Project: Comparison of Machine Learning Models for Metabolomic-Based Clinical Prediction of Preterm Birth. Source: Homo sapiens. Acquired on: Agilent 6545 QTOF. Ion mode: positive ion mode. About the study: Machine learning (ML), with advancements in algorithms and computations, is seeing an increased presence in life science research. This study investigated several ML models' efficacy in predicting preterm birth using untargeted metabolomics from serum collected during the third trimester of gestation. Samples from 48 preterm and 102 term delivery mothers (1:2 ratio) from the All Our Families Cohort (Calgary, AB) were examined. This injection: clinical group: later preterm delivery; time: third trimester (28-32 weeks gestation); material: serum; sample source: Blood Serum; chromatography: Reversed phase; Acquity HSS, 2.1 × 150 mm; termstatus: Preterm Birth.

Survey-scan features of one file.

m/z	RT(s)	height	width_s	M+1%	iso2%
257.099	185	2.8e3	5	-	-
156.037	185	2.5e3	4	-	-
225.035	185	1.8e3	3	-	-
339.028	185	1.5e3	3	-	-
265.024	185	1.1e3	4	-	-
90.976	185	1.0e3	3	-	-
203.054	185	1.0e3	3	-	-
320.165	185	9.0e2	16	-	-
200.046	185	6.9e2	3	-	-
138.513	185	6.5e2	4	-	-
334.111	185	6.3e2	3	-	-
151.040	185	3.4e3	4	13	-
451.105	185	2.3e3	2	19	-
185.079	185	1.8e3	5	-	-
192.099	185	1.7e3	2	-	-
293.147	185	1.6e3	3	-	-
261.012	185	1.3e3	3	-	-
506.245	185	1.2e3	5	-	-
288.031	185	1.0e3	3	-	-
107.966	185	6.6e2	4	-	-
343.098	185	5.9e2	3	-	-
227.052	185	5.8e2	4	-	-
263.009	185	4.9e2	2	-	-
279.131	185	2.7e3	5	-	-
337.172	185	2.3e3	5	15	-
239.089	185	9.9e2	3	-	-
159.026	185	6.3e2	4	-	-
513.303	185	6.1e2	6	-	-
163.034	185	6.0e2	7	-	-
348.189	185	5.1e2	5	-	-
229.068	186	3.1e3	4	-	-
110.013	186	2.0e3	4	-	-
311.066	186	6.2e2	4	-	-
169.097	186	5.2e2	3	-	-
409.243	186	5.2e2	5	-	-
376.232	186	1.2e3	3	-	-
144.102	186	9.3e2	4	-	-
96.961	186	6.2e2	99	-	-
104.008	186	5.8e2	139	-	-
195.063	186	4.6e2	14	-	-
465.246	186	8.3e2	5	-	-
165.053	186	5.8e2	5	-	-
362.020	186	4.6e2	6	-	-
155.065	187	7.6e2	4	-	-
275.991	187	1.2e3	6	-	-
259.115	187	8.7e2	8	-	-
244.190	187	8.1e2	4	-	-
269.974	187	5.0e2	5	-	-
194.118	187	4.7e2	15	-	-
129.554	188	5.1e2	3	-	-
109.041	188	6.5e2	4	-	-
263.080	189	1.3e3	4	-	-
87.028	189	1.0e3	5	-	-
90.008	189	5.8e2	124	-	-
232.027	189	5.7e2	6	-	-
253.152	189	4.7e2	4	-	-
224.090	189	2.4e3	8	-	-
124.076	189	7.1e2	4	-	-
282.131	189	5.2e2	7	-	-
199.058	189	1.1e3	5	-	-
107.541	189	1.0e3	5	-	-
224.128	189	5.2e2	5	-	-
133.052	190	9.6e2	5	-	-
263.136	190	6.9e2	4	-	-
144.081	190	5.7e2	8	-	-
178.123	190	7.5e2	6	-	-
142.976	190	4.9e2	105	-	-
207.024	190	1.2e3	5	-	-
471.230	190	1.1e3	3	-	-
277.123	191	6.3e2	9	-	-
332.206	191	1.3e3	3	-	-
257.132	191	4.6e2	4	-	-
227.139	191	3.1e3	4	11	-
213.073	191	3.0e3	5	11	-
195.110	191	1.3e3	4	-	-
242.100	191	7.5e2	5	-	-
152.107	192	5.6e2	3	-	-
176.128	192	9.5e2	4	-	-
100.112	192	8.1e2	5	-	-
193.084	192	6.1e2	3	-	-
548.379	192	4.6e2	2	-	-
287.109	192	1.2e3	5	-	-
146.118	192	1.1e3	4	-	-
243.183	192	5.9e2	3	-	-
126.091	193	8.6e2	4	-	-
379.183	193	8.2e2	3	-	-
239.031	193	6.5e2	3	-	-
348.189	193	5.3e2	5	-	-
183.064	193	1.7e3	7	-	-
380.253	193	7.8e2	5	-	-
208.095	194	3.4e3	9	10	-
168.101	194	5.5e2	11	-	-
334.173	194	5.0e2	5	-	-
165.053	194	5.1e2	5	-	-
95.512	195	2.0e3	4	-	-
325.116	195	7.4e2	3	-	-
236.023	195	7.1e2	4	-	-
124.012	195	5.5e2	5	-	-
215.089	195	2.5e3	4	12	-
116.025	195	1.9e3	4	-	-
110.060	195	1.8e3	4	-	-
214.144	195	1.1e3	4	-	-
266.099	195	6.1e2	5	-	-
141.537	195	1.3e3	4	-	-
143.070	195	1.0e3	4	-	-
183.099	195	5.9e2	4	-	-
237.084	196	1.3e3	4	-	-
164.069	196	8.5e2	7	-	-
249.064	196	5.5e2	3	-	-
140.107	196	3.3e3	4	11	-
472.682	196	1.5e3	3	46	-
165.112	196	1.3e3	4	-	-
276.143	196	9.7e2	5	-	-
381.198	196	4.9e2	4	-	-
257.099	197	2.7e3	6	12	-
966.338	197	2.2e3	3	34	-
220.146	197	2.1e3	4	-	-
335.157	197	1.3e3	5	-	-
944.356	197	2.0e3	3	33	-
499.641	197	6.4e2	3	53	-
222.144	197	5.9e2	5	-	-
175.034	197	5.1e2	4	-	-
211.094	197	2.8e3	14	-	-
283.165	197	2.1e3	10	15	-
185.115	197	2.0e3	4	-	-
189.076	197	1.1e3	4	-	-
307.152	198	5.0e2	10	-	-
250.105	198	2.0e3	4	13	-
191.093	199	1.4e3	3	-	-
187.077	199	9.8e2	3	-	-
273.130	199	6.5e2	6	-	-
184.133	199	5.7e2	3	-	-
194.079	199	4.9e2	5	-	-
243.120	200	9.9e2	7	-	-
147.041	200	4.9e2	3	-	-
582.298	200	2.7e3	4	21	-
192.099	200	7.1e2	4	-	-
197.128	200	7.1e2	3	-	-
225.073	200	2.4e3	5	-	-
195.113	200	6.6e2	4	-	-
280.128	200	5.0e2	4	-	-
152.107	200	4.9e2	8	-	-
195.074	201	1.0e3	4	-	-
180.102	201	7.9e2	4	-	-
219.110	201	5.7e2	4	-	-
293.090	201	5.7e2	5	-	-
624.371	201	5.6e2	4	-	-
324.141	201	5.1e2	4	-	-
182.079	201	1.5e3	4	-	-
89.531	201	1.1e3	4	-	-
201.044	201	9.2e2	4	-	-
167.997	201	5.5e2	4	-	-
388.183	201	4.9e2	7	-	-
98.536	201	4.9e2	4	-	-
247.049	202	1.7e3	3	-	-
351.152	202	1.3e3	7	-	-
139.073	202	1.1e3	4	-	-
145.086	202	9.0e2	3	-	-
289.125	202	7.6e2	5	-	-
167.068	202	6.9e2	4	-	-
228.124	202	5.4e2	2	-	-
109.064	202	4.8e2	3	-	-
367.149	202	2.1e3	6	16	-
124.045	202	5.8e2	6	-	-
432.209	202	3.1e3	4	20	-
171.099	202	1.4e3	3	-	-
277.116	202	1.4e3	8	-	-
275.086	202	1.3e3	3	-	-
260.149	202	1.2e3	5	-	-
367.183	203	2.6e3	5	15	-
163.034	203	1.5e3	4	-	-
334.173	203	1.5e3	3	-	-
521.334	203	1.3e3	3	-	-
215.089	203	1.2e3	5	-	-
184.097	203	2.5e3	3	-	-
425.188	203	2.3e3	3	20	-
202.107	203	1.5e3	3	-	-
196.095	203	6.6e2	15	-	-
211.144	203	6.0e2	4	-	-
241.068	203	5.1e2	5	-	-
446.227	203	4.8e2	6	-	-
395.178	203	1.2e3	5	-	-
170.081	203	9.2e2	3	-	-
228.130	203	5.1e2	4	-	-
350.206	203	5.1e2	25	-	-
294.147	204	9.5e2	7	-	-
316.162	204	8.2e2	5	-	-
321.141	204	3.3e3	3	14	-
120.081	204	1.3e3	4	-	-
437.311	204	1.1e3	3	-	-
249.157	204	7.4e2	4	-	-
299.159	204	1.7e3	4	-	-
225.122	204	8.4e2	3	-	-
267.170	205	1.0e3	3	-	-
139.052	205	7.1e2	3	-	-
156.102	205	7.0e2	6	-	-
358.183	205	6.8e2	3	-	-
187.089	205	2.4e3	2	-	-
239.148	205	1.8e3	3	-	-
307.162	205	8.1e2	6	-	-
169.057	205	4.8e2	2	-	-
73.065	205	9.9e2	3	-	-
256.175	205	5.9e2	3	-	-
219.054	206	2.4e3	3	-	-
89.060	206	8.2e2	3	-	-
223.144	206	6.6e2	4	-	-
145.035	206	5.8e2	123	-	-
117.091	206	4.7e2	3	-	-
133.052	206	1.0e3	3	-	-
190.083	206	7.5e2	1	-	-
107.542	206	7.4e2	2	-	-
126.091	206	5.7e2	3	-	-
145.017	206	5.6e2	4	-	-
111.044	206	1.1e3	3	-	-
167.002	206	1.1e3	3	-	-
173.018	206	1.1e3	4	-	-
87.028	206	1.0e3	3	-	-
548.379	206	8.9e2	10	36	-
569.290	206	7.6e2	3	-	-
117.102	207	1.2e3	4	-	-
144.102	207	1.2e3	5	-	-
241.154	207	1.2e3	4	-	-
346.173	207	9.0e2	6	-	-
683.408	207	5.1e2	11	-	-
485.245	207	4.9e2	3	-	-
267.133	208	2.8e3	5	14	-
693.366	208	1.3e3	3	33	-
203.054	208	6.4e2	4	-	-
180.064	208	4.8e2	7	-	-
379.183	208	2.5e3	3	19	-
249.061	208	1.6e3	5	-	-
200.128	208	1.4e3	4	-	-
160.076	208	1.0e3	4	-	-
462.220	208	7.0e2	7	-	-
91.054	208	6.2e2	5	-	-
406.194	208	5.9e2	2	-	-
531.277	208	5.1e2	12	-	-
409.188	208	2.2e3	3	23	-
275.109	208	2.1e3	4	-	-
143.072	208	1.6e3	4	-	-
289.049	208	8.6e2	4	-	-
335.090	208	7.6e2	5	-	-
115.054	208	6.6e2	4	-	-
827.450	208	6.3e2	4	51	-
228.086	208	5.7e2	4	-	-
250.105	208	4.6e2	5	-	-
447.132	208	4.6e2	2	-	-
130.065	208	2.1e3	4	-	-
302.147	208	1.3e3	3	-	-
142.065	208	1.0e3	4	-	-
117.057	208	1.0e3	3	-	-
270.095	208	9.0e2	3	-	-
635.324	208	7.8e2	3	-	-
420.209	208	6.0e2	4	-	-
480.231	208	4.8e2	3	-	-
431.226	209	2.5e3	3	-	-
596.314	209	5.6e2	4	-	-
208.101	209	5.1e2	4	-	-
515.282	209	2.4e3	3	24	-
256.116	209	9.8e2	5	-	-
401.215	209	4.8e2	5	-	-
200.090	210	1.2e3	4	-	-
576.312	210	5.7e2	6	-	-
289.125	210	2.0e3	4	-	-
464.235	210	1.7e3	5	26	-
321.150	210	8.7e2	6	-	-
299.112	210	8.4e2	7	-	-
269.099	211	1.2e3	4	-	-
297.093	211	6.5e2	6	-	-
216.594	211	5.0e2	11	-	-
172.052	211	1.3e3	3	-	-
197.128	211	8.2e2	6	-	-
321.096	211	5.1e2	2	-	-
338.134	211	5.0e2	3	-	-
185.115	211	2.7e3	3	-	-
240.122	211	4.8e2	4	-	-
193.084	212	2.5e3	4	-	-
794.476	212	4.9e2	9	-	-
236.128	212	1.9e3	3	19	-
237.159	212	1.4e3	3	-	-
233.063	212	1.1e3	3	-	-
173.108	212	9.4e2	4	-	-
258.187	212	5.6e2	3	-	-
166.084	212	3.4e3	4	-	-
602.313	212	1.3e3	3	34	-
189.123	212	8.1e2	3	-	-
90.507	212	7.6e2	125	-	-
102.091	212	7.3e2	3	-	-
231.170	213	3.1e3	3	11	-
397.305	213	1.4e3	3	25	-
112.076	213	5.6e2	4	-	-
388.183	213	9.5e2	4	-	-
224.592	213	6.6e2	7	-	-
271.115	213	2.2e3	4	-	-
337.173	213	1.9e3	5	-	-
167.067	213	1.1e3	5	-	-
498.267	213	4.7e2	11	-	-
286.125	213	4.7e2	4	-	-
659.447	213	4.6e2	5	-	-
575.303	214	1.0e3	4	-	-
693.366	214	7.9e2	8	43	-
454.191	214	7.0e2	5	-	-
568.259	214	5.5e2	3	-	-
56.964	214	4.7e2	4	-	-
261.065	214	3.0e3	4	-	-
131.036	214	2.9e3	5	-	-
96.520	214	1.1e3	4	-	-
291.132	214	7.7e2	5	-	-
215.023	214	7.1e2	4	-	-
479.122	214	5.4e2	2	-	-
150.044	214	2.8e3	3	11	-
226.016	214	1.7e3	4	-	-
299.080	214	1.5e3	3	-	-
325.125	214	6.7e2	4	-	-
97.991	214	6.4e2	4	-	-
591.298	214	6.4e2	4	-	-
85.012	214	5.5e2	4	-	-
321.061	214	5.2e2	2	-	-
465.220	214	5.2e2	2	-	-
193.046	214	4.9e2	5	-	-
267.082	214	4.7e2	4	-	-
187.096	215	3.2e3	4	-	-
379.133	215	1.5e3	3	-	-
582.298	215	1.3e3	3	-	-
210.044	215	1.1e3	4	-	-
122.031	215	6.2e2	4	-	-
449.243	215	5.9e2	7	-	-
195.149	215	4.7e2	2	-	-
165.138	215	5.6e2	3	-	-
95.049	215	5.3e2	5	-	-
56.049	215	5.2e2	3	-	-
243.062	215	4.9e2	3	-	-
184.169	215	3.1e3	3	-	-
209.128	215	2.6e3	3	12	-
126.091	216	2.0e3	3	-	-
617.314	216	1.9e3	12	36	-
128.106	216	1.2e3	3	-	-
103.590	216	1.0e3	3	-	-
229.100	216	9.8e2	2	-	-
728.382	216	5.0e2	7	-	-
410.227	216	2.7e3	6	21	-
245.099	216	1.9e3	8	-	-
168.100	216	1.5e3	5	-	-
199.058	216	1.4e3	4	-	-
216.055	216	7.6e2	4	-	-
148.112	216	6.5e2	4	-	-
132.102	216	3.0e3	4	-	-
543.283	216	2.4e3	6	29	-
106.041	216	7.7e2	5	-	-
211.057	216	6.8e2	3	-	-
200.128	216	6.5e2	4	-	-
243.120	217	1.1e3	5	-	-
345.151	217	4.9e2	9	-	-
225.073	217	2.6e3	4	11	-
275.136	217	1.8e3	10	-	-
182.084	217	1.4e3	3	-	-
158.118	217	1.3e3	4	-	-
180.100	217	1.6e3	4	-	-
259.151	217	1.4e3	4	-	-
197.086	217	1.2e3	3	-	-
624.371	217	6.8e2	5	-	-
271.165	217	6.2e2	3	-	-
221.078	218	1.7e3	9	-	-
515.282	218	1.2e3	3	37	-
459.256	218	6.2e2	6	-	-
393.198	218	5.7e2	7	-	-
374.204	218	9.4e2	3	-	-
194.079	218	6.6e2	7	-	-
189.123	218	1.1e3	3	-	-
316.211	218	8.2e2	3	-	-
467.176	218	6.7e2	3	-	-
175.084	218	6.5e2	3	-	-
215.089	219	2.3e3	3	-	-
244.154	219	4.7e2	3	-	-
437.224	219	1.5e3	3	-	-
556.309	219	1.1e3	4	30	-
190.084	219	6.2e2	4	-	-
161.058	219	5.3e2	4	-	-
97.036	220	3.3e3	4	-	-
96.080	220	6.0e2	4	-	-
198.044	220	2.3e3	3	-	-
379.192	220	1.6e3	4	25	-
117.549	220	1.3e3	4	-	-
101.949	220	6.6e2	99	-	-
125.536	220	5.6e2	4	-	-
122.546	220	5.4e2	7	-	-
234.110	221	2.9e3	4	16	-
171.099	221	1.4e3	4	-	-
207.063	221	8.7e2	8	-	-
172.097	221	7.8e2	3	-	-
272.185	221	1.2e3	4	-	-
531.314	222	2.2e3	2	28	-
303.141	222	2.0e3	5	-	-
158.096	222	6.9e2	5	-	-
184.097	222	6.2e2	3	-	-
263.080	222	4.9e2	9	-	-
214.143	222	4.6e2	2	-	-
344.157	222	1.7e3	3	-	-
238.105	222	1.4e3	4	-	-
217.098	223	1.6e3	4	-	-
